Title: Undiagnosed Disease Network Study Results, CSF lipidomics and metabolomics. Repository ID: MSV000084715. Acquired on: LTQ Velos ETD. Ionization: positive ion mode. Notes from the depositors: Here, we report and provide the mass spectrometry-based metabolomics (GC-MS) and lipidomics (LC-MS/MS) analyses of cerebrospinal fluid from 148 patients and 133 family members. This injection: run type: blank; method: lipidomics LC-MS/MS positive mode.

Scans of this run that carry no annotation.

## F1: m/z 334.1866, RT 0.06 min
m/z: 97.120,113.043,115.151,149.074,167.163,169.167,171.068,257.072,316.237,317.154
relative abundance: 27.6,29.7,29.4,23.3,23.1,26.4,33.7,21.5,24.5,100.0

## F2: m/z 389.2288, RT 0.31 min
m/z: 183.215,300.989,315.218,329.048,331.189,345.127,353.210,354.186,371.297,372.223
relative abundance: 14.1,20.9,23.7,20.4,14.5,25.4,27.8,24.5,100.0,77.3

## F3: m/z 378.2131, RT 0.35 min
m/z: 99.064,101.140,123.077,157.001,248.265,317.968,334.272,343.232,360.199,361.195
relative abundance: 20.9,13.9,29.9,31.1,15.4,14.7,13.2,47.0,100.0,76.9

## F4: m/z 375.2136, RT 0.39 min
m/z: 287.073,301.118,315.182,319.186,330.226,331.084,339.186,340.144,357.271,358.282
relative abundance: 16.5,15.6,28.3,37.0,15.6,20.6,16.3,25.5,100.0,86.7

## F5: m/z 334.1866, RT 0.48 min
m/z: 97.005,101.051,109.072,113.060,115.122,149.113,169.114,171.089,316.361,317.115
relative abundance: 30.3,28.9,27.9,26.9,28.6,27.6,26.9,38.7,34.0,100.0

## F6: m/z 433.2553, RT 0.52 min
m/z: 289.232,320.980,322.979,345.258,373.004,375.075,389.076,398.343,415.272,416.313
relative abundance: 10.0,33.9,23.9,15.9,25.5,25.0,17.3,11.0,100.0,72.6

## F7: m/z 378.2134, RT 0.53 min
m/z: 97.065,99.044,113.060,188.922,209.121,255.119,288.010,293.935,311.870,360.110
relative abundance: 72.1,100.0,56.1,39.9,39.4,39.6,34.7,45.8,37.4,67.7

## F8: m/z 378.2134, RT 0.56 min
m/z: 99.084,113.109,115.074,123.127,155.167,248.118,318.161,343.203,360.153,361.192
relative abundance: 52.6,20.6,37.3,21.7,22.5,20.8,23.1,37.5,94.7,100.0

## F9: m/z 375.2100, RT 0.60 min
m/z: 123.148,297.295,315.080,317.080,319.143,331.209,339.178,340.145,357.114,358.168
relative abundance: 9.6,9.1,27.4,8.8,12.2,23.9,10.5,18.9,100.0,40.6

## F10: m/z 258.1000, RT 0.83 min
m/z: 111.127,183.188,198.226,199.257,211.122,213.156,217.221,223.212,240.231,241.086
relative abundance: 3.8,3.7,3.6,4.5,3.6,4.8,5.1,19.6,26.7,100.0

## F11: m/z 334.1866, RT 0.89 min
m/z: 97.043,101.083,109.134,113.065,122.983,167.038,169.144,171.073,316.217,317.096
relative abundance: 30.8,34.0,17.6,24.2,17.6,27.4,28.3,42.0,26.4,100.0

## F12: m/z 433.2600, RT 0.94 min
m/z: 275.100,313.209,320.942,323.051,345.276,373.163,375.232,389.135,415.239,416.297
relative abundance: 28.7,25.1,39.3,25.7,27.0,34.8,18.7,27.9,98.5,100.0

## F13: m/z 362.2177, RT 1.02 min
m/z: 97.129,99.082,113.129,123.149,157.128,299.159,302.336,327.242,344.197,345.147
relative abundance: 10.1,13.5,14.2,12.3,9.7,9.2,9.4,24.6,28.2,100.0

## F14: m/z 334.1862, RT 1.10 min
m/z: 97.047,99.016,101.020,113.058,149.167,169.142,171.085,299.158,316.209,317.096
relative abundance: 44.1,24.0,46.5,33.9,29.6,37.7,35.2,26.1,49.4,100.0

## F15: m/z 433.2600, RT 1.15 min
m/z: 275.101,289.151,320.910,323.028,345.147,373.080,375.135,397.248,415.247,416.268
relative abundance: 19.3,23.5,48.8,22.6,17.9,40.3,25.9,23.1,100.0,85.6

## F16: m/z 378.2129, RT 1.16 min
m/z: 97.065,99.044,104.108,115.075,123.080,137.047,141.090,163.200,168.148,360.117
relative abundance: 67.8,100.0,29.4,62.3,40.9,31.7,41.6,33.9,29.3,44.0

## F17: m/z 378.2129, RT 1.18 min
m/z: 113.054,115.099,123.051,141.089,248.214,318.083,337.142,343.152,360.189,361.165
relative abundance: 27.6,24.7,21.5,18.7,22.9,39.0,24.1,24.2,97.5,100.0

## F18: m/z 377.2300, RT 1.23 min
m/z: 232.932,251.143,289.168,317.179,318.092,319.155,333.114,342.132,359.215,360.093
relative abundance: 8.7,7.9,11.9,36.5,8.6,16.9,20.6,12.5,100.0,23.7

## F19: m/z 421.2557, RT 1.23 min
m/z: 94.126,123.080,128.142,163.935,333.167,333.201,361.165,400.439,403.181,403.258
relative abundance: 59.3,100.0,52.3,53.1,89.7,90.5,74.4,62.2,87.3,65.6

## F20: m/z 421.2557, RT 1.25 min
m/z: 169.192,333.245,347.081,361.094,363.223,375.266,377.138,385.267,403.253,404.309
relative abundance: 10.5,12.2,13.2,29.4,19.3,12.2,17.2,14.9,100.0,20.2

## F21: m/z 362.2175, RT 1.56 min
m/z: 97.109,99.059,101.090,115.116,123.084,157.095,276.948,327.201,344.313,345.165
relative abundance: 10.2,16.3,6.0,7.7,7.9,12.2,9.2,16.5,22.3,100.0

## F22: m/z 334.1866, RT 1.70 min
m/z: 97.079,101.124,113.058,115.109,149.166,169.124,171.060,299.221,316.257,317.217
relative abundance: 35.6,33.3,27.4,21.1,18.9,23.4,30.3,22.1,21.4,100.0

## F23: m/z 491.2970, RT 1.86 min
m/z: 97.065,132.987,161.158,190.941,255.122,338.226,357.150,371.163,436.076,455.921
relative abundance: 40.2,56.4,31.5,38.2,40.3,29.7,82.2,100.0,30.5,30.6

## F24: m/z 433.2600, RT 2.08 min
m/z: 275.269,289.199,313.165,320.930,322.975,345.161,372.916,398.171,415.205,416.280
relative abundance: 15.9,31.2,28.5,44.9,34.7,13.3,31.2,19.8,100.0,98.0

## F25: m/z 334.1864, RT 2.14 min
m/z: 97.089,101.078,113.047,115.119,149.138,169.180,171.059,298.966,316.179,317.200
relative abundance: 32.0,32.8,22.6,27.1,23.7,33.4,31.9,27.4,23.5,100.0

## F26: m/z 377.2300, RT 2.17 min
m/z: 123.080,142.939,144.063,198.896,278.853,279.056,279.977,296.864
relative abundance: 3.7,25.7,13.4,32.4,100.0,3.1,3.8,18.6

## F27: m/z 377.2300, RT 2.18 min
m/z: 223.169,257.097,278.883,289.324,317.265,335.201,341.302,342.243,358.946,360.040
relative abundance: 4.8,10.0,24.6,5.5,8.6,4.6,9.2,5.2,100.0,19.4

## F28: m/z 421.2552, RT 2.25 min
m/z: 113.061,123.081,159.115,164.921,180.895,300.835,324.185,340.827,403.135,403.272
relative abundance: 11.1,11.3,9.5,18.1,45.3,100.0,9.5,11.9,10.3,13.0

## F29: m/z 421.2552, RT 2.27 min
m/z: 301.034,323.002,333.205,361.203,363.167,375.225,377.210,385.251,403.180,404.174
relative abundance: 9.6,11.1,11.5,12.4,9.6,12.8,8.2,10.6,100.0,20.3

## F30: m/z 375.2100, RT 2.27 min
m/z: 121.101,142.939,170.089,184.218,189.997,254.993,255.085,255.119,270.246,319.110
relative abundance: 49.0,44.3,30.6,33.3,37.1,57.0,100.0,40.7,92.3,96.7

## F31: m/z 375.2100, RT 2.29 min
m/z: 255.087,277.073,315.111,317.147,329.271,331.339,339.030,340.250,357.173,358.121
relative abundance: 16.5,9.9,15.8,10.4,9.7,10.9,10.9,16.5,100.0,59.3

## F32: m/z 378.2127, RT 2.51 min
m/z: 97.065,99.044,123.080,128.954,141.090,164.922,249.160,294.843,360.134,364.853
relative abundance: 45.9,60.5,41.2,100.0,56.7,34.2,37.9,37.8,31.4,30.7

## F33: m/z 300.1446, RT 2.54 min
m/z: 199.129,200.166,209.968,218.968,239.254,254.259,268.249,282.057,283.173,283.806
relative abundance: 4.5,4.1,3.5,6.0,10.1,5.2,5.7,18.6,100.0,3.3

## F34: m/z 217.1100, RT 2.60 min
m/z: 99.081,129.008,155.106,157.036,158.061,167.209,171.211,173.173,199.093,200.056
relative abundance: 9.0,5.7,51.6,31.8,31.3,5.5,8.4,80.8,100.0,10.9

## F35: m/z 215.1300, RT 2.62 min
m/z: 141.103,155.102,169.168,171.021,173.064,183.172,185.139,197.097,198.086,215.127
relative abundance: 4.9,7.7,6.2,2.4,3.2,6.7,3.3,26.8,2.9,100.0

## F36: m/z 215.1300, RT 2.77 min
m/z: 97.128,105.106,123.162,141.165,155.094,171.069,173.049,183.145,197.135
relative abundance: 10.8,4.4,11.3,4.8,4.9,4.8,9.9,9.3,100.0

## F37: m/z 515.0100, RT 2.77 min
m/z: 104.992,123.041,128.954,181.084,186.996,268.894,268.999,350.896,357.147,383.204
relative abundance: 20.9,6.4,22.1,6.2,100.0,6.9,82.6,11.6,6.0,7.0

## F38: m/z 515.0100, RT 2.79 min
m/z: 269.151,351.089,383.282,385.272,432.964,441.081,455.064,471.205,497.335,498.435
relative abundance: 8.7,11.5,14.9,14.5,100.0,9.0,11.1,9.4,24.6,11.1

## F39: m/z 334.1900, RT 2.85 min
m/z: 97.065,99.044,101.060,113.060,115.075,123.080,128.954,131.070,157.086,169.086
relative abundance: 66.2,50.2,54.7,38.1,51.6,30.0,100.0,47.6,29.7,36.9

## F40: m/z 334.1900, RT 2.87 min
m/z: 97.047,101.125,113.125,115.057,149.047,169.136,171.105,299.159,316.199,317.166
relative abundance: 24.7,25.9,31.1,22.2,28.4,20.4,26.5,18.0,37.3,100.0

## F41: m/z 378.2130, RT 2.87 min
m/z: 97.065,99.044,101.060,115.940,123.081,128.954,167.034,234.282,359.847,374.944
relative abundance: 23.8,50.5,27.4,17.7,31.9,100.0,22.9,17.4,15.9,18.2

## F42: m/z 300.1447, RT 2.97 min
m/z: 167.923,203.194,212.227,222.198,240.117,241.002,254.157,255.235,282.227,283.147
relative abundance: 6.2,25.5,3.9,4.0,8.0,4.4,4.3,5.1,40.6,100.0

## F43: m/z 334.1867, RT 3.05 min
m/z: 99.062,101.046,109.056,113.082,115.069,149.168,169.147,171.163,316.288,317.218
relative abundance: 22.1,26.5,18.3,23.1,33.9,20.2,19.4,32.9,35.1,100.0

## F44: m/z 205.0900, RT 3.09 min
m/z: 96.062,111.107,121.093,135.153,145.040,149.018,161.068,163.186,177.141,187.114
relative abundance: 8.1,9.6,7.8,19.4,15.5,93.3,19.9,36.4,36.0,100.0

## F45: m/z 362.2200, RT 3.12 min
m/z: 97.126,99.136,113.055,157.103,232.187,302.207,317.238,327.145,344.294,345.191
relative abundance: 11.2,13.3,8.7,14.3,8.8,12.8,8.8,21.5,33.0,100.0

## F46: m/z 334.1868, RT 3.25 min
m/z: 97.073,99.085,101.079,113.145,115.150,167.179,169.125,171.161,316.189,317.135
relative abundance: 32.2,22.0,25.7,22.1,20.0,20.9,18.5,28.3,36.4,100.0

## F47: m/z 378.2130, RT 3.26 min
m/z: 90.964,96.854,99.044,101.059,113.060,123.080,224.169,271.230,309.035,360.255
relative abundance: 34.2,30.7,100.0,45.5,58.2,73.1,36.6,39.3,35.7,41.1

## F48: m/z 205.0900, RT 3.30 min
m/z: 109.114,111.065,119.113,121.084,130.961,135.085,149.171,177.171,187.197
relative abundance: 16.9,4.5,8.5,6.3,3.9,6.1,41.5,30.2,100.0

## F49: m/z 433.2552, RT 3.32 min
m/z: 123.112,275.189,320.949,322.913,345.242,373.074,389.216,397.334,415.269,416.215
relative abundance: 14.7,26.1,31.2,22.7,20.7,21.3,27.0,23.6,100.0,93.4

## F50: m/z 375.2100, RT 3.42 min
m/z: 313.079,315.169,317.148,318.965,331.208,339.260,340.343,347.289,357.262,358.164
relative abundance: 14.6,23.5,16.0,24.9,22.5,11.6,12.5,10.8,100.0,48.9

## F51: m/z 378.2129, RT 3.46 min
m/z: 97.065,99.044,101.060,115.075,116.152,123.080,200.125,229.774,348.085,360.209
relative abundance: 85.2,100.0,81.1,86.3,54.2,78.6,52.4,49.8,50.8,70.4

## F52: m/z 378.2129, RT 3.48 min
m/z: 97.134,99.126,113.071,123.112,141.064,248.183,343.191,360.242,361.092,378.208
relative abundance: 18.3,21.7,13.6,16.8,15.3,11.5,20.2,72.4,24.3,100.0

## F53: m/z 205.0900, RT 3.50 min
m/z: 95.101,121.100,123.157,135.145,147.123,149.038,161.079,163.065,177.087,188.160
relative abundance: 12.7,15.8,25.6,12.1,17.1,100.0,18.2,45.9,92.5,7.1

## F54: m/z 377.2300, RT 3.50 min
m/z: 109.102,123.079,132.987,139.878,214.030,222.116,261.044,267.783,279.053,286.254
relative abundance: 41.1,64.3,43.5,37.3,37.2,37.7,85.1,43.0,100.0,36.1

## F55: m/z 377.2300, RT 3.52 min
m/z: 289.286,317.107,319.172,331.295,335.195,341.244,342.163,349.029,359.193,360.219
relative abundance: 8.2,32.4,21.4,24.0,9.4,20.2,13.0,10.4,100.0,22.7

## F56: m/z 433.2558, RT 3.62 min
m/z: 289.211,320.958,323.030,357.204,373.118,387.284,389.296,398.344,415.381,416.287
relative abundance: 14.4,31.0,28.3,12.3,28.6,19.3,15.9,14.0,100.0,80.7

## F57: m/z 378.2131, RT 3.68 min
m/z: 97.065,99.044,101.060,123.080,139.075,141.091,150.929,152.814,360.105,360.188
relative abundance: 58.4,100.0,51.0,46.8,38.6,54.0,38.0,34.3,45.5,65.9

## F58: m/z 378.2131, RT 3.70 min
m/z: 97.108,99.049,115.101,123.106,157.070,314.911,336.942,343.218,360.286,361.231
relative abundance: 20.2,26.8,17.3,22.0,16.7,20.7,27.1,28.6,100.0,80.3

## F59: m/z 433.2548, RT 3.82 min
m/z: 320.958,322.885,345.198,348.845,373.116,375.115,389.186,397.340,415.171,416.248
relative abundance: 40.3,32.3,16.7,13.5,29.1,28.9,13.6,15.7,100.0,70.7

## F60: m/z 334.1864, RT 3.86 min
m/z: 97.068,101.032,113.134,115.074,149.034,169.113,171.045,299.106,316.188,317.134
relative abundance: 30.2,29.5,27.4,29.5,25.0,27.3,50.4,22.4,35.9,100.0
